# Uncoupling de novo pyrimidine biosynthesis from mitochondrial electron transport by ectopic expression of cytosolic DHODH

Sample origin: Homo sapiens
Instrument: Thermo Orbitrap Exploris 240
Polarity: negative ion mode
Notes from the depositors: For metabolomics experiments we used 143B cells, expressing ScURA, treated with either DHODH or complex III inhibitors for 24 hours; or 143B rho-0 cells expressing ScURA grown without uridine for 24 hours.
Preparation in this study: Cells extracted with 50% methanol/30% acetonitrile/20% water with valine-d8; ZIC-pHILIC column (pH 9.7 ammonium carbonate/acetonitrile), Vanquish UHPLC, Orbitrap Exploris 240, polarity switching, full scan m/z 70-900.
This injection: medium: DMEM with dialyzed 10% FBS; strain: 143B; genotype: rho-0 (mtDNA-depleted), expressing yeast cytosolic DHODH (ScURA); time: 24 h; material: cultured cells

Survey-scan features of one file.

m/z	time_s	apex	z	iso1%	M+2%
143.071	245	1.9e5	-	-	-
60.991	246	1.1e6	-	-	-
89.043	246	2.2e5	-	-	-
302.061	247	1.8e5	-	-	-
185.082	247	1.4e5	-	-	-
155.010	248	2.6e5	-	-	-
199.134	248	1.2e5	-	-	-
641.091	251	1.5e5	-	-	-
208.028	252	5.3e5	-	-	-
61.000	252	4.4e5	-	-	-
155.010	252	2.7e5	-	-	-
247.994	252	1.7e5	-	-	-
150.017	253	3.9e5	-	-	-
111.020	254	1.2e5	-	-	-
166.994	256	2.0e5	-	-	-
178.903	257	2.2e5	-	-	-
121.029	257	1.2e5	-	-	-
61.000	258	4.9e5	-	-	-
112.986	259	7.5e5	-	-	-
190.010	260	2.8e5	-	-	-
68.996	260	1.5e5	-	-	-
213.150	260	1.3e5	-	-	-
187.072	261	5.8e5	-	-	-
311.169	261	1.7e5	-	-	-
231.023	262	2.0e5	-	-	-
147.049	262	1.4e5	-	-	-
162.982	263	1.9e5	-	-	-
792.539	263	1.7e5	-	-	-
116.035	263	1.5e5	-	-	-
131.035	263	1.0e5	-	-	-
171.066	264	1.8e5	-	-	-
199.134	264	1.5e5	-	-	-
157.087	265	2.1e5	-	-	-
203.067	265	1.3e5	-	-	-
115.004	266	7.4e5	-	-	-
226.862	266	4.0e5	-	-	-
820.570	266	2.2e5	-	-	-
205.160	266	2.0e5	-	-	-
124.991	267	1.0e6	-	-	-
221.155	267	1.9e5	-	-	-
173.082	268	1.5e5	-	-	-
143.071	268	1.5e5	-	-	-
167.058	268	1.3e5	-	-	-
146.025	268	1.1e5	-	-	-
116.929	270	2.2e5	-	-	-
169.087	271	1.4e5	-	-	-
131.091	272	7.2e5	-	-	-
146.966	272	2.6e5	-	-	-
219.099	272	1.4e5	-	-	-
213.186	272	1.3e5	-	-	-
293.176	273	3.3e5	-	-	-
184.961	273	3.0e5	-	-	-
188.093	273	1.3e5	-	-	-
90.028	274	1.5e5	-	-	-
131.071	274	1.5e5	-	-	-
147.049	274	1.1e5	-	-	-
60.968	275	1.6e5	-	-	-
190.010	275	1.6e5	-	-	-
121.030	275	1.4e5	-	-	-
87.045	275	2.2e5	-	-	-
170.081	275	1.4e5	-	-	-
102.056	276	1.5e5	-	-	-
235.121	277	3.3e5	-	-	-
167.035	278	4.5e5	-	-	-
238.128	278	2.6e5	-	-	-
226.864	279	4.5e5	-	-	-
68.996	279	1.5e5	-	-	-
194.906	279	1.5e5	-	-	-
165.041	280	1.8e5	-	-	-
102.064	280	1.5e5	-	-	-
249.109	281	2.2e5	-	-	-
224.165	281	1.7e5	-	-	-
203.067	282	2.3e5	-	-	-
60.980	282	1.4e5	-	-	-
239.060	283	1.3e5	-	-	-
185.155	284	1.8e5	-	-	-
157.087	284	1.7e5	-	-	-
61.012	284	1.5e5	-	-	-
213.150	284	1.4e5	-	-	-
116.929	285	2.9e5	-	-	-
168.050	285	1.8e5	-	-	-
60.986	286	6.8e5	-	-	-
233.021	286	2.4e5	-	-	-
102.020	287	5.1e5	-	-	-
98.967	287	2.0e5	-	-	-
192.034	289	9.2e5	-	-	-
256.094	289	8.6e5	-	-	-
319.077	289	4.2e5	-	-	-
198.077	289	1.9e5	-	-	-
121.030	289	1.6e5	-	-	-
188.036	290	2.4e5	-	-	-
221.155	290	1.7e5	-	-	-
131.071	291	1.5e5	-	-	-
299.026	291	1.5e5	-	-	-
239.140	292	4.7e5	-	-	-
61.000	293	5.3e5	-	-	-
103.999	293	1.3e5	-	-	-
177.088	294	1.3e5	-	-	-
237.134	295	2.0e5	-	-	-
100.986	296	2.3e5	-	-	-
157.025	297	8.5e5	-	-	-
113.036	297	3.2e5	-	-	-
143.108	300	1.5e5	-	-	-
325.184	302	2.2e5	-	-	-
137.036	302	1.7e5	-	-	-
188.093	302	1.5e5	-	-	-
157.087	304	1.8e5	-	-	-
451.136	306	3.3e5	-	-	-
281.160	306	2.0e5	-	-	-
414.170	307	7.4e5	-	-	-
235.121	307	3.3e5	-	-	-
288.060	307	2.4e5	-	-	-
392.125	307	2.0e5	-	-	-
323.041	307	1.5e5	-	-	-
225.064	308	1.0e6	1	17	-
640.242	308	1.7e5	-	-	-
87.045	309	3.1e5	-	-	-
407.172	309	2.3e5	-	-	-
429.154	310	7.1e5	-	-	-
311.169	310	1.5e5	-	-	-
171.066	311	8.6e5	-	-	-
226.863	311	4.8e5	-	-	-
339.199	311	1.8e5	-	-	-
269.248	311	1.6e5	-	-	-
162.982	311	1.6e5	-	-	-
165.041	311	1.5e5	-	-	-
182.964	312	6.8e5	-	-	-
259.130	312	1.8e5	-	-	-
60.986	314	6.4e5	-	-	-
185.155	314	2.0e5	-	-	-
415.173	314	1.9e5	-	-	-
171.077	314	1.8e5	-	-	-
213.150	314	9.8e4	-	-	-
265.057	316	2.7e5	-	-	-
115.076	316	2.1e5	-	-	-
238.128	316	2.0e5	-	-	-
103.999	316	9.3e4	-	-	-
143.108	317	2.0e5	-	-	-
131.071	319	2.1e5	-	-	-
331.029	319	1.8e5	-	-	-
172.958	319	9.8e4	-	-	-
205.160	320	2.3e5	-	-	-
226.864	323	4.3e5	-	-	-
178.903	324	1.7e5	-	-	-
60.999	325	6.6e5	-	-	-
102.056	325	1.6e5	-	-	-
216.001	327	2.5e5	-	-	-
167.058	327	1.8e5	-	-	-
312.011	328	1.7e5	-	-	-
206.047	329	3.8e5	-	-	-
311.169	329	2.3e5	-	-	-
100.986	329	2.1e5	-	-	-
191.104	330	3.4e5	-	-	-
169.098	331	2.9e5	-	-	-
143.071	331	2.2e5	-	-	-
128.035	331	1.3e6	-	-	-
283.078	331	2.8e5	-	-	-
146.966	331	2.2e5	-	-	-
430.993	331	2.2e5	-	-	-
192.034	332	6.5e5	-	-	-
269.249	332	2.2e5	-	-	-
116.929	333	4.4e5	-	-	-
205.083	333	1.7e5	-	-	-
221.155	334	2.1e5	-	-	-
185.155	334	1.8e5	-	-	-
238.128	334	1.8e5	-	-	-
239.140	335	4.8e5	-	-	-
155.002	335	2.7e5	-	-	-
194.906	335	2.6e5	-	-	-
308.057	335	1.8e5	-	-	-
131.071	335	1.7e5	-	-	-
231.995	335	1.6e5	-	-	-
216.099	336	2.7e5	-	-	-
339.199	336	1.7e5	-	-	-
200.023	337	5.9e5	-	-	-
313.004	337	2.2e5	-	-	-
233.078	337	1.8e5	-	-	-
170.997	338	6.7e5	-	-	-
296.074	338	3.2e5	-	-	-
178.903	338	2.0e5	-	-	-
185.082	338	1.3e5	-	-	-
60.996	340	6.9e5	-	-	-
64.001	340	1.5e5	-	-	-
142.917	341	4.4e5	-	-	-
315.002	341	2.8e5	-	-	-
121.030	341	1.7e5	-	-	-
143.108	342	2.0e5	-	-	-
98.967	342	1.6e5	-	-	-
199.000	343	2.4e5	-	-	-
140.919	344	3.5e5	-	-	-
292.005	344	1.9e5	-	-	-
68.996	344	1.5e5	-	-	-
115.076	344	2.2e5	-	-	-
256.240	344	1.4e5	-	-	-
60.986	345	5.5e5	-	-	-
254.882	346	1.7e5	-	-	-
163.897	346	1.2e5	-	-	-
290.007	347	2.0e5	-	-	-
122.968	347	1.6e5	-	-	-
213.150	348	1.8e5	-	-	-
80.012	348	1.0e5	-	-	-
285.271	350	1.6e5	-	-	-
205.083	350	1.4e5	-	-	-
252.884	351	1.4e5	-	-	-
216.099	352	1.3e5	-	-	-
237.134	353	1.9e5	-	-	-
226.863	355	4.5e5	-	-	-
128.997	355	2.9e5	-	-	-
131.071	355	2.0e5	-	-	-
103.999	356	1.8e5	-	-	-
130.087	357	1.5e5	-	-	-
185.082	357	1.2e5	-	-	-
187.038	357	5.0e5	-	-	-
256.059	357	2.5e5	-	-	-
115.059	357	1.3e5	-	-	-
184.961	359	2.1e5	-	-	-
189.035	359	2.0e5	-	-	-
143.108	359	1.3e5	-	-	-
328.168	360	5.9e5	-	-	-
60.987	360	5.6e5	-	-	-
60.999	360	4.6e5	-	-	-
226.864	360	3.7e5	-	-	-
60.009	360	3.1e5	-	-	-
330.166	360	2.7e5	-	-	-
317.099	360	2.5e5	-	-	-
76.970	360	1.7e5	-	-	-
376.118	360	1.6e5	-	-	-
71.014	361	1.3e5	-	-	-
195.811	362	1.1e6	-	-	-
61.000	362	5.7e5	-	-	-
293.176	362	4.1e5	-	-	-
273.101	362	3.2e5	-	-	-
196.065	362	2.1e5	-	-	-
224.166	362	1.8e5	-	-	-
329.153	362	1.7e5	-	-	-
258.056	362	1.2e5	-	-	-
128.035	363	5.1e5	-	-	-
136.892	363	4.9e5	-	-	-
92.928	364	1.3e6	-	-	-
180.067	364	9.8e5	-	-	-
102.056	364	1.8e5	-	-	-
286.912	365	1.3e6	-	-	-
210.932	365	9.7e5	-	-	-
288.909	365	6.5e5	-	-	-
164.837	365	5.8e5	-	-	-
232.925	365	5.5e5	-	-	-
165.837	365	5.4e5	-	-	-
198.809	365	3.5e5	-	-	-
259.130	365	2.6e5	-	-	-
361.974	365	2.6e5	-	-	-
306.013	365	2.4e5	-	-	-
192.051	365	2.2e5	-	-	-
167.834	365	2.1e5	-	-	-
187.098	365	1.9e5	-	-	-
329.172	365	1.7e5	-	-	-
150.887	365	1.2e5	-	-	-
363.971	366	2.4e5	-	-	-
242.103	366	2.0e5	-	-	-
332.916	366	1.4e5	-	-	-
256.240	366	1.2e5	-	-	-
132.946	367	5.8e5	-	-	-
169.098	367	5.2e5	-	-	-
271.166	367	4.1e5	-	-	-
279.148	367	3.4e5	-	-	-
187.109	367	3.1e5	-	-	-
229.048	367	3.1e5	-	-	-
312.908	367	2.7e5	-	-	-
330.919	367	2.7e5	-	-	-
268.801	367	1.9e5	-	-	-
318.061	367	1.3e5	-	-	-
213.186	367	1.2e5	-	-	-
162.842	368	7.0e5	-	-	-
362.102	368	4.2e5	-	-	-
196.065	368	4.1e5	-	-	-
192.034	368	3.7e5	-	-	-
209.934	368	1.9e5	-	-	-
146.863	368	1.5e5	-	-	-
244.119	368	1.4e5	-	-	-
198.954	368	1.3e5	-	-	-
90.028	368	1.1e5	-	-	-
205.075	368	9.2e4	-	-	-
243.171	369	6.4e5	-	-	-
60.996	369	5.1e5	-	-	-
61.000	369	4.6e5	-	-	-
174.947	369	3.9e5	-	-	-
61.006	369	1.4e5	-	-	-
166.994	369	1.3e5	-	-	-
161.046	369	1.0e5	-	-	-
188.093	371	5.4e5	-	-	-
455.097	371	1.8e5	-	-	-
339.199	371	1.2e5	-	-	-
295.984	371	2.8e5	-	-	-
144.866	371	1.7e5	-	-	-
224.040	371	1.4e5	-	-	-
784.150	372	4.2e5	-	-	-
222.077	372	3.6e5	-	-	-
222.044	372	3.1e5	-	-	-
175.072	372	2.6e5	-	-	-
325.185	372	1.4e5	-	-	-
248.054	373	1.2e6	-	-	-
181.070	373	9.0e5	-	-	-
164.840	373	6.2e5	-	-	-
306.076	373	4.8e5	-	-	-
232.094	373	2.2e5	-	-	-
297.981	373	2.2e5	-	-	-
178.054	373	1.7e5	-	-	-
129.092	373	1.2e5	-	-	-
72.993	373	1.0e5	-	-	-
383.122	374	3.6e5	-	-	-
240.022	374	3.0e5	-	-	-
240.088	374	1.5e5	-	-	-
202.083	374	1.4e5	-	-	-
108.902	374	1.2e5	-	-	-
135.069	374	1.1e5	-	-	-
450.116	374	1.0e5	-	-	-
443.078	374	1.0e5	-	-	-
196.065	375	6.5e5	-	-	-
218.040	375	3.6e5	-	-	-
253.999	375	1.8e5	-	-	-
119.050	376	2.5e5	-	-	-
441.081	376	1.8e5	-	-	-
451.109	376	1.8e5	-	-	-
355.939	376	1.3e5	-	-	-
185.082	376	1.1e5	-	-	-
238.025	377	6.8e5	-	-	-
449.113	377	3.7e5	-	-	-
304.016	377	3.0e5	-	-	-
159.044	377	1.5e5	-	-	-
199.000	377	1.4e5	-	-	-
152.884	377	1.3e5	-	-	-
74.025	377	1.2e5	-	-	-
222.098	377	1.2e5	-	-	-
259.039	377	1.2e5	-	-	-
258.057	377	1.1e5	-	-	-
247.061	378	2.5e5	-	-	-
241.094	378	1.2e5	-	-	-
357.108	378	1.2e5	-	-	-
247.040	378	8.8e4	-	-	-
235.093	379	1.0e6	-	-	-
192.020	379	1.9e5	-	-	-
194.017	379	1.5e5	-	-	-
271.070	380	1.7e5	-	-	-
361.974	380	1.5e5	-	-	-
249.126	380	1.4e5	-	-	-
216.043	381	1.0e6	1	14	-
120.067	381	4.3e5	-	-	-
290.088	381	2.3e5	-	-	-
287.052	381	2.1e5	-	-	-
143.108	381	1.4e5	-	-	-
163.040	381	1.3e5	-	-	-
150.887	381	1.1e5	-	-	-
329.172	381	9.4e4	-	-	-
168.832	382	1.5e5	-	-	-
161.046	382	1.2e5	-	-	-
197.808	383	5.9e5	-	-	-
199.805	383	3.1e5	-	-	-
103.040	383	8.8e4	-	-	-
202.108	384	2.4e5	-	-	-
115.076	384	1.2e5	-	-	-
205.160	384	9.7e4	-	-	-
174.957	384	7.5e5	-	-	-
161.057	384	2.2e5	-	-	-
249.058	384	9.9e4	-	-	-
191.056	385	7.6e5	-	-	-
245.114	385	5.1e5	-	-	-
196.065	385	4.4e5	-	-	-
78.959	385	2.4e5	-	-	-
233.078	385	2.4e5	-	-	-
222.098	385	8.3e4	-	-	-
135.045	385	6.5e4	-	-	-
87.009	386	1.2e6	-	-	-
195.976	386	2.1e5	-	-	-
783.005	386	1.7e5	-	-	-
173.082	386	1.4e5	-	-	-
140.976	387	1.7e5	-	-	-
60.999	387	1.4e5	-	-	-
286.880	387	1.1e5	-	-	-
164.039	388	9.6e5	-	-	-
192.088	388	7.0e5	-	-	-
211.001	388	3.2e5	-	-	-
193.979	388	1.8e5	-	-	-
197.973	388	1.4e5	-	-	-
99.970	388	1.3e5	-	-	-
132.868	388	8.5e4	-	-	-
121.030	388	7.6e4	-	-	-
142.973	389	1.8e5	-	-	-
695.333	389	1.2e5	-	-	-
129.056	390	4.5e5	-	-	-
202.072	390	2.1e5	-	-	-
200.015	390	1.2e5	-	-	-
695.998	390	1.0e5	-	-	-
199.000	390	8.6e4	-	-	-
162.842	391	1.1e6	-	-	-
70.946	391	9.4e5	-	-	-
72.943	391	6.3e5	-	-	-
291.210	391	4.2e5	-	-	-
838.006	391	1.7e5	-	-	-
112.999	391	1.2e5	-	-	-
783.671	391	1.1e5	-	-	-
68.996	392	6.3e5	-	-	-
